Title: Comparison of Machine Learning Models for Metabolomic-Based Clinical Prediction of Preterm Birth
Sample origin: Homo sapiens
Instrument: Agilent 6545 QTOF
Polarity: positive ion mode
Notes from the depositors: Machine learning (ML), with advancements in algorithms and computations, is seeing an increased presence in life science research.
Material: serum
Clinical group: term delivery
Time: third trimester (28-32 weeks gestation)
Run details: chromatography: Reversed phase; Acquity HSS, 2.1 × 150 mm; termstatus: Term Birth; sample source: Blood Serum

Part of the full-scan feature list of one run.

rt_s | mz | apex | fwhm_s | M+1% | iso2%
43 | 157.083 | 1.3e3 | 29 | - | -
44 | 168.025 | 1.4e3 | 3 | - | -
45 | 66.018 | 1.5e3 | 4 | - | -
45 | 82.014 | 8.9e2 | 3 | - | -
45 | 223.988 | 8.7e2 | 4 | - | -
45 | 91.014 | 4.8e3 | 3 | - | -
45 | 73.532 | 2.9e3 | 3 | - | -
45 | 126.999 | 1.9e3 | 3 | - | -
45 | 68.982 | 1.5e3 | 4 | - | -
45 | 163.143 | 1.4e3 | 4 | - | -
46 | 133.134 | 4.1e3 | 4 | - | -
46 | 133.097 | 1.7e3 | 2 | - | -
46 | 309.164 | 1.2e3 | 2 | - | -
46 | 130.086 | 3.8e3 | 2 | - | -
46 | 147.149 | 2.6e3 | 5 | - | -
46 | 116.070 | 1.7e3 | 2 | - | -
46 | 102.091 | 9.4e2 | 5 | - | -
46 | 146.080 | 8.1e2 | 2 | - | -
47 | 156.077 | 2.1e3 | 4 | - | -
47 | 169.095 | 2.0e3 | 4 | - | -
47 | 204.957 | 1.5e3 | 2 | - | -
47 | 155.115 | 9.4e2 | 3 | - | -
47 | 243.941 | 8.9e2 | 3 | - | -
47 | 310.186 | 8.9e2 | 2 | - | -
47 | 146.165 | 7.8e2 | 4 | - | -
47 | 272.943 | 1.8e3 | 3 | - | -
47 | 202.227 | 1.3e3 | 5 | - | -
47 | 408.917 | 9.6e2 | 2 | - | -
47 | 340.930 | 8.7e2 | 2 | - | -
48 | 189.160 | 2.8e3 | 4 | - | -
48 | 287.069 | 9.9e2 | 3 | - | -
48 | 608.873 | 8.0e2 | 3 | - | -
49 | 327.050 | 2.9e3 | 3 | - | -
49 | 177.060 | 1.1e3 | 4 | - | -
49 | 212.040 | 1.0e3 | 4 | - | -
49 | 259.063 | 9.9e2 | 4 | - | -
49 | 676.858 | 7.4e2 | 3 | - | -
49 | 906.823 | 4.5e3 | 2 | 9 | -
49 | 974.810 | 3.2e3 | 2 | 13 | -
49 | 668.868 | 1.8e3 | 2 | - | -
49 | 378.898 | 1.7e3 | 3 | - | -
49 | 736.854 | 1.6e3 | 2 | - | -
49 | 446.886 | 1.4e3 | 3 | - | -
49 | 804.841 | 1.2e3 | 3 | - | -
49 | 600.879 | 9.4e2 | 3 | - | -
49 | 200.040 | 9.2e2 | 3 | - | -
49 | 514.873 | 8.2e2 | 3 | - | -
49 | 940.816 | 8.1e2 | 2 | - | -
49 | 872.829 | 7.4e2 | 2 | - | -
50 | 448.177 | 2.7e3 | 1 | - | -
50 | 174.937 | 1.0e3 | 3 | - | -
50 | 310.911 | 9.8e2 | 3 | - | -
50 | 454.202 | 1.4e3 | 2 | - | -
50 | 221.018 | 4.4e3 | 2 | - | -
50 | 488.870 | 3.1e3 | 2 | - | -
50 | 484.052 | 3.0e3 | 2 | - | -
50 | 556.857 | 2.8e3 | 1 | - | -
50 | 692.833 | 2.8e3 | 1 | - | -
50 | 624.845 | 2.6e3 | 1 | - | -
50 | 760.819 | 1.9e3 | 1 | - | -
50 | 552.040 | 9.1e2 | 2 | - | -
51 | 420.883 | 5.3e3 | 2 | - | -
51 | 352.896 | 4.9e3 | 1 | - | -
51 | 422.880 | 1.6e3 | 1 | - | -
51 | 478.842 | 1.4e3 | 1 | - | -
51 | 354.894 | 1.2e3 | 1 | - | -
51 | 546.828 | 1.2e3 | 1 | - | -
51 | 480.839 | 9.5e2 | 1 | - | -
51 | 410.855 | 1.8e3 | 2 | - | -
51 | 284.908 | 1.6e3 | 2 | - | -
51 | 232.895 | 1.4e3 | 2 | - | -
51 | 342.867 | 1.2e3 | 2 | - | -
51 | 412.851 | 1.2e3 | 2 | - | -
51 | 548.827 | 7.5e2 | 1 | - | -
51 | 400.826 | 9.8e2 | 2 | - | -
51 | 402.822 | 9.6e2 | 3 | - | -
51 | 274.880 | 8.8e2 | 3 | - | -
52 | 317.157 | 4.7e3 | 2 | 12 | -
52 | 206.893 | 2.7e3 | 3 | - | -
52 | 208.891 | 1.6e3 | 3 | - | -
53 | 266.849 | 9.2e2 | 3 | - | -
53 | 264.852 | 9.9e2 | 3 | - | -
54 | 184.094 | 2.6e3 | 4 | - | -
54 | 287.243 | 1.2e3 | 2 | - | -
54 | 60.080 | 9.4e2 | 5 | - | -
54 | 163.144 | 7.5e2 | 7 | - | -
54 | 383.114 | 2.4e3 | 7 | 13 | -
55 | 129.102 | 4.8e3 | 7 | 9 | -
55 | 90.091 | 4.5e3 | 12 | - | -
55 | 193.155 | 3.3e3 | 2 | - | -
55 | 106.086 | 2.1e3 | 3 | - | -
55 | 372.737 | 1.6e3 | 4 | - | -
55 | 219.026 | 1.5e3 | 6 | - | -
55 | 312.781 | 1.1e3 | 3 | - | -
55 | 494.840 | 7.9e2 | 4 | - | -
55 | 151.144 | 7.8e2 | 2 | - | -
55 | 254.823 | 3.0e3 | 4 | - | -
55 | 196.864 | 2.2e3 | 4 | - | -
55 | 430.694 | 1.3e3 | 3 | - | -
55 | 374.733 | 1.2e3 | 3 | - | -
55 | 432.691 | 1.2e3 | 3 | - | -
55 | 96.922 | 1.2e3 | 7 | - | -
55 | 316.775 | 1.1e3 | 3 | - | -
55 | 488.653 | 9.6e2 | 3 | - | -
55 | 370.739 | 9.4e2 | 3 | - | -
55 | 256.820 | 4.1e3 | 4 | - | -
55 | 314.778 | 1.5e3 | 4 | - | -
55 | 261.010 | 1.4e3 | 7 | - | -
56 | 80.947 | 4.3e3 | 8 | - | -
56 | 198.862 | 2.1e3 | 4 | - | -
56 | 258.817 | 1.9e3 | 4 | - | -
56 | 338.049 | 3.8e3 | 8 | - | -
56 | 169.058 | 1.4e3 | 9 | - | -
56 | 318.968 | 1.3e3 | 7 | - | -
56 | 82.944 | 1.2e3 | 9 | - | -
56 | 378.924 | 9.1e2 | 6 | - | -
56 | 320.965 | 8.6e2 | 6 | - | -
56 | 191.040 | 1.5e3 | 6 | - | -
56 | 376.927 | 9.1e2 | 6 | - | -
57 | 74.096 | 1.4e3 | 5 | - | -
57 | 149.100 | 1.0e3 | 11 | - | -
57 | 251.195 | 5.4e3 | 3 | 12 | -
57 | 153.102 | 2.2e3 | 4 | - | -
57 | 143.117 | 1.6e3 | 5 | - | -
57 | 209.186 | 1.3e3 | 3 | - | -
57 | 271.214 | 1.1e3 | 3 | - | -
57 | 122.096 | 1.0e3 | 7 | - | -
58 | 114.091 | 3.5e3 | 8 | - | -
58 | 191.139 | 1.8e3 | 6 | - | -
58 | 102.091 | 1.7e3 | 9 | - | -
58 | 108.080 | 1.6e3 | 4 | - | -
58 | 124.076 | 1.5e3 | 6 | - | -
58 | 162.050 | 1.2e3 | 4 | - | -
58 | 99.092 | 1.1e3 | 4 | - | -
58 | 267.227 | 1.1e3 | 3 | - | -
58 | 302.120 | 1.1e3 | 6 | - | -
58 | 174.159 | 8.2e2 | 2 | - | -
58 | 262.065 | 7.5e2 | 5 | - | -
58 | 208.154 | 7.5e2 | 8 | - | -
58 | 116.106 | 4.7e3 | 7 | 7 | -
58 | 123.091 | 1.8e3 | 5 | - | -
58 | 184.107 | 1.1e3 | 7 | - | -
58 | 340.046 | 1.1e3 | 8 | - | -
58 | 265.175 | 8.2e2 | 7 | - | -
58 | 270.957 | 8.0e2 | 5 | - | -
58 | 215.175 | 8.0e2 | 6 | - | -
58 | 158.153 | 2.2e3 | 7 | - | -
58 | 180.101 | 2.0e3 | 6 | 22 | -
58 | 102.127 | 9.8e2 | 6 | - | -
58 | 178.139 | 9.6e2 | 9 | - | -
58 | 396.007 | 7.6e2 | 6 | - | -
59 | 176.127 | 1.8e3 | 9 | - | -
59 | 178.084 | 1.6e3 | 8 | - | -
59 | 156.100 | 1.2e3 | 8 | - | -
59 | 291.067 | 1.2e3 | 9 | - | -
59 | 215.139 | 1.1e3 | 8 | - | -
59 | 174.150 | 7.9e2 | 7 | - | -
59 | 136.075 | 7.8e2 | 11 | - | -
59 | 227.125 | 2.0e3 | 6 | - | -
59 | 148.071 | 1.7e3 | 18 | - | -
59 | 150.112 | 7.4e2 | 11 | - | -
60 | 160.097 | 4.0e3 | 10 | 10 | -
60 | 173.114 | 2.8e3 | 12 | - | -
60 | 160.036 | 1.8e3 | 11 | 17 | -
60 | 242.100 | 9.9e2 | 7 | - | -
60 | 166.085 | 3.5e3 | 9 | - | -
60 | 147.076 | 2.6e3 | 14 | - | -
60 | 213.123 | 2.5e3 | 7 | 22 | -
60 | 120.065 | 1.5e3 | 13 | - | -
60 | 179.113 | 8.9e2 | 8 | - | -
60 | 182.081 | 2.9e3 | 9 | - | -
60 | 280.138 | 2.2e3 | 9 | - | -
60 | 174.014 | 8.1e2 | 6 | - | -
61 | 241.154 | 2.4e3 | 8 | 19 | -
61 | 90.054 | 7.4e2 | 12 | - | -
61 | 154.084 | 2.9e3 | 9 | - | -
61 | 115.069 | 1.7e3 | 11 | - | -
61 | 216.097 | 1.1e3 | 10 | - | -
61 | 146.091 | 4.0e3 | 9 | - | -
61 | 174.114 | 1.1e3 | 7 | - | -
61 | 172.040 | 9.7e2 | 9 | - | -
61 | 170.079 | 8.8e2 | 11 | - | -
61 | 208.069 | 8.1e2 | 9 | - | -
61 | 230.063 | 7.4e2 | 8 | - | -
62 | 186.087 | 3.4e3 | 8 | - | -
62 | 150.058 | 3.1e3 | 9 | - | -
62 | 186.112 | 2.6e3 | 9 | - | -
62 | 214.071 | 3.4e3 | 8 | - | -
62 | 202.107 | 1.7e3 | 7 | - | -
62 | 204.123 | 1.2e3 | 9 | - | -
62 | 184.058 | 1.2e3 | 11 | - | -
62 | 169.035 | 3.8e3 | 8 | - | -
62 | 188.128 | 2.0e3 | 9 | - | -
62 | 172.096 | 1.6e3 | 7 | - | -
62 | 128.070 | 1.2e3 | 10 | - | -
62 | 221.123 | 8.9e2 | 9 | - | -
62 | 223.082 | 7.9e2 | 9 | - | -
62 | 291.104 | 7.8e2 | 9 | - | -
63 | 156.063 | 2.2e3 | 9 | - | -
63 | 217.068 | 2.2e3 | 11 | - | -
63 | 190.107 | 1.7e3 | 9 | - | -
63 | 188.092 | 1.5e3 | 11 | - | -
63 | 198.074 | 1.5e3 | 11 | - | -
63 | 262.127 | 1.3e3 | 8 | - | -
63 | 217.117 | 1.3e3 | 8 | - | -
63 | 232.117 | 1.2e3 | 9 | - | -
63 | 231.083 | 1.1e3 | 12 | - | -
63 | 129.065 | 9.5e2 | 11 | - | -
63 | 240.083 | 3.1e3 | 8 | - | -
63 | 233.063 | 3.1e3 | 19 | 10 | -
63 | 187.057 | 2.5e3 | 14 | - | -
63 | 173.042 | 1.5e3 | 8 | - | -
63 | 152.069 | 1.2e3 | 9 | - | -
63 | 142.047 | 9.2e2 | 9 | - | -
63 | 133.031 | 7.5e2 | 8 | - | -
63 | 220.117 | 4.0e3 | 9 | - | -
63 | 117.073 | 2.5e3 | 10 | - | -
63 | 289.088 | 1.2e3 | 9 | - | -
63 | 229.118 | 9.0e2 | 8 | - | -
64 | 104.070 | 8.5e2 | 12 | - | -
64 | 127.047 | 1.7e3 | 9 | - | -
64 | 260.112 | 1.7e3 | 11 | - | -
65 | 213.036 | 6.1e3 | 6 | 9 | -
65 | 324.128 | 1.2e3 | 10 | - | -
65 | 146.081 | 2.0e3 | 6 | - | -
65 | 70.064 | 1.5e3 | 10 | - | -
66 | 86.096 | 2.6e3 | 9 | - | -
66 | 249.107 | 8.4e2 | 14 | - | -
66 | 96.044 | 1.8e3 | 10 | - | -
66 | 129.052 | 9.7e2 | 11 | - | -
67 | 192.086 | 2.7e3 | 12 | - | -
67 | 200.089 | 1.2e3 | 10 | - | -
67 | 154.047 | 2.5e3 | 9 | - | -
67 | 100.075 | 1.2e3 | 11 | - | -
68 | 223.048 | 1.2e3 | 10 | - | -
69 | 153.065 | 1.2e3 | 9 | - | -
69 | 224.936 | 7.6e2 | 7 | - | -
69 | 98.984 | 1.3e3 | 10 | - | -
69 | 172.956 | 8.6e2 | 8 | - | -
70 | 156.036 | 2.2e3 | 6 | - | -
70 | 209.059 | 2.3e3 | 7 | - | -
70 | 131.929 | 1.8e3 | 8 | - | -
70 | 101.034 | 1.6e3 | 7 | - | -
70 | 104.039 | 1.2e3 | 7 | - | -
70 | 173.078 | 1.3e3 | 11 | - | -
70 | 182.950 | 1.2e3 | 8 | - | -
71 | 112.530 | 3.6e3 | 7 | - | -
71 | 113.030 | 1.2e3 | 6 | - | -
71 | 147.030 | 8.3e2 | 7 | - | -
71 | 157.083 | 8.0e2 | 8 | - | -
71 | 238.013 | 2.1e3 | 7 | 15 | -
71 | 81.009 | 1.4e3 | 7 | - | -
71 | 123.016 | 7.4e2 | 13 | - | -
71 | 103.023 | 3.5e3 | 7 | - | -
71 | 114.024 | 1.4e3 | 7 | - | -
71 | 112.990 | 1.3e3 | 6 | - | -
71 | 94.017 | 7.8e2 | 7 | - | -
72 | 164.920 | 9.9e2 | 7 | - | -
72 | 193.997 | 1.2e3 | 6 | - | -
72 | 194.556 | 7.4e2 | 7 | - | -
73 | 94.504 | 1.5e3 | 6 | - | -
73 | 215.069 | 1.7e3 | 3 | - | -
73 | 286.044 | 8.8e2 | 6 | - | -
73 | 191.971 | 8.7e2 | 5 | - | -
73 | 113.963 | 4.0e3 | 6 | - | -
73 | 188.000 | 1.6e3 | 7 | - | -
73 | 158.044 | 1.2e3 | 4 | - | -
73 | 88.932 | 1.0e3 | 4 | - | -
74 | 140.068 | 6.0e3 | 3 | 6 | -
74 | 269.053 | 4.3e3 | 5 | 10 | -
74 | 192.979 | 3.8e3 | 4 | - | -
74 | 66.004 | 2.6e3 | 5 | - | -
74 | 89.507 | 2.2e3 | 5 | - | -
74 | 86.517 | 1.6e3 | 4 | - | -
74 | 158.962 | 1.4e3 | 4 | - | -
74 | 137.019 | 1.0e3 | 5 | - | -
74 | 136.048 | 1.0e3 | 2 | - | -
74 | 128.951 | 7.8e2 | 5 | - | -
74 | 191.052 | 4.9e3 | 5 | 6 | -
74 | 154.084 | 4.0e3 | 2 | - | -
74 | 141.958 | 3.8e3 | 4 | - | -
74 | 68.993 | 1.8e3 | 5 | - | -
74 | 132.003 | 1.3e3 | 4 | - | -
74 | 145.047 | 7.9e2 | 4 | - | -
75 | 324.127 | 3.7e3 | 3 | - | -
75 | 156.063 | 2.9e3 | 8 | - | -
75 | 270.107 | 2.1e3 | 5 | - | -
75 | 313.079 | 1.1e3 | 2 | - | -
75 | 196.041 | 8.6e2 | 8 | - | -
75 | 219.083 | 3.0e3 | 8 | - | -
75 | 240.083 | 1.9e3 | 4 | - | -
75 | 249.096 | 8.8e2 | 4 | - | -
75 | 140.031 | 8.0e2 | 7 | - | -
75 | 315.001 | 7.9e2 | 6 | - | -
75 | 172.096 | 2.3e3 | 4 | - | -
75 | 299.028 | 1.9e3 | 6 | - | -
75 | 174.150 | 1.6e3 | 7 | - | -
75 | 267.057 | 1.5e3 | 3 | - | -
75 | 284.169 | 1.4e3 | 2 | - | -
75 | 126.053 | 1.4e3 | 10 | - | -
75 | 246.099 | 1.1e3 | 4 | - | -
75 | 332.126 | 1.1e3 | 3 | - | -
75 | 263.109 | 1.0e3 | 4 | - | -
75 | 175.116 | 9.7e2 | 5 | - | -
75 | 106.086 | 8.1e2 | 2 | - | -
75 | 231.137 | 7.4e2 | 3 | - | -
76 | 144.101 | 4.7e3 | 4 | - | -
76 | 186.112 | 4.3e3 | 3 | - | -
76 | 216.097 | 4.2e3 | 3 | 18 | -
76 | 173.042 | 3.8e3 | 4 | - | -
76 | 114.091 | 3.5e3 | 3 | - | -
76 | 302.119 | 3.5e3 | 4 | 15 | -
76 | 242.099 | 2.8e3 | 4 | - | -
76 | 162.076 | 2.3e3 | 3 | - | -
76 | 152.031 | 2.2e3 | 5 | - | -
76 | 219.100 | 2.2e3 | 3 | - | -
76 | 139.050 | 2.1e3 | 4 | - | -
76 | 230.157 | 2.1e3 | 5 | - | -
76 | 98.096 | 2.1e3 | 3 | - | -
76 | 216.122 | 2.0e3 | 3 | - | -
76 | 203.138 | 1.9e3 | 4 | - | -
76 | 198.112 | 1.9e3 | 4 | - | -
76 | 308.132 | 1.8e3 | 4 | 25 | -
76 | 138.090 | 1.8e3 | 6 | - | -
76 | 146.117 | 1.7e3 | 4 | - | -
76 | 205.067 | 1.7e3 | 5 | - | -
76 | 305.083 | 1.7e3 | 3 | - | -
76 | 231.046 | 1.5e3 | 3 | - | -
76 | 259.128 | 1.3e3 | 3 | - | -
76 | 126.065 | 1.3e3 | 4 | - | -
76 | 170.117 | 1.2e3 | 4 | - | -
76 | 143.032 | 1.2e3 | 9 | - | -
76 | 196.096 | 1.2e3 | 5 | - | -
76 | 210.111 | 1.2e3 | 6 | - | -
76 | 386.200 | 1.1e3 | 2 | - | -
76 | 323.194 | 1.1e3 | 3 | - | -
76 | 108.080 | 1.0e3 | 5 | - | -
76 | 224.089 | 9.8e2 | 4 | - | -
76 | 219.017 | 9.3e2 | 5 | - | -
76 | 254.122 | 8.2e2 | 2 | - | -
76 | 153.102 | 8.2e2 | 3 | - | -
76 | 340.148 | 8.1e2 | 3 | - | -
76 | 267.227 | 7.9e2 | 2 | - | -
76 | 290.085 | 7.7e2 | 4 | - | -
76 | 228.047 | 7.4e2 | 5 | - | -
76 | 292.142 | 7.4e2 | 3 | - | -
76 | 124.076 | 4.5e3 | 5 | - | -
76 | 104.052 | 4.2e3 | 4 | - | -
76 | 176.091 | 3.5e3 | 3 | - | -
76 | 191.138 | 3.2e3 | 3 | - | -
76 | 204.063 | 3.1e3 | 4 | - | -
76 | 215.174 | 3.0e3 | 3 | - | -
76 | 230.063 | 2.8e3 | 4 | - | -
76 | 208.153 | 2.7e3 | 3 | - | -
76 | 299.195 | 2.4e3 | 4 | 20 | -
76 | 156.101 | 2.1e3 | 6 | - | -
76 | 312.110 | 2.1e3 | 3 | - | -
76 | 293.242 | 2.0e3 | 3 | 13 | -
76 | 128.070 | 2.0e3 | 4 | - | -
76 | 190.052 | 1.9e3 | 3 | - | -
76 | 102.055 | 1.8e3 | 4 | - | -
76 | 160.097 | 1.8e3 | 4 | - | -
76 | 318.117 | 1.7e3 | 2 | - | -
76 | 337.145 | 1.6e3 | 7 | 24 | -
76 | 234.098 | 1.6e3 | 3 | - | -
76 | 191.019 | 1.4e3 | 4 | - | -
76 | 293.169 | 1.4e3 | 3 | - | -
76 | 227.102 | 1.4e3 | 4 | - | -
76 | 184.107 | 1.3e3 | 4 | - | -
76 | 206.138 | 1.3e3 | 4 | - | -
76 | 326.122 | 1.3e3 | 3 | - | -
76 | 84.044 | 1.3e3 | 3 | - | -
76 | 187.108 | 1.3e3 | 3 | - | -
76 | 206.102 | 1.2e3 | 3 | - | -
76 | 381.135 | 1.2e3 | 3 | - | -
76 | 297.179 | 1.2e3 | 4 | - | -
76 | 230.138 | 1.2e3 | 5 | - | -
76 | 102.091 | 1.2e3 | 5 | - | -
76 | 227.138 | 1.1e3 | 3 | - | -
76 | 200.103 | 1.1e3 | 3 | - | -
76 | 357.164 | 1.1e3 | 2 | - | -
76 | 228.122 | 1.1e3 | 3 | - | -
76 | 288.144 | 1.0e3 | 3 | - | -
76 | 212.089 | 1.0e3 | 12 | - | -
76 | 230.112 | 1.0e3 | 3 | - | -
76 | 250.127 | 9.5e2 | 4 | - | -
76 | 104.070 | 9.4e2 | 6 | - | -
76 | 201.123 | 9.4e2 | 4 | - | -
76 | 234.133 | 9.3e2 | 4 | - | -
76 | 248.113 | 9.3e2 | 4 | - | -
76 | 208.065 | 9.0e2 | 5 | - | -
76 | 325.158 | 8.9e2 | 2 | - | -
76 | 143.117 | 8.9e2 | 4 | - | -
76 | 56.049 | 8.7e2 | 4 | - | -
76 | 450.195 | 8.2e2 | 2 | - | -
76 | 171.148 | 7.7e2 | 3 | - | -
76 | 287.649 | 7.6e2 | 4 | - | -
76 | 247.130 | 7.5e2 | 3 | - | -
76 | 344.132 | 4.9e3 | 3 | 16 | -
76 | 232.117 | 3.7e3 | 4 | - | -
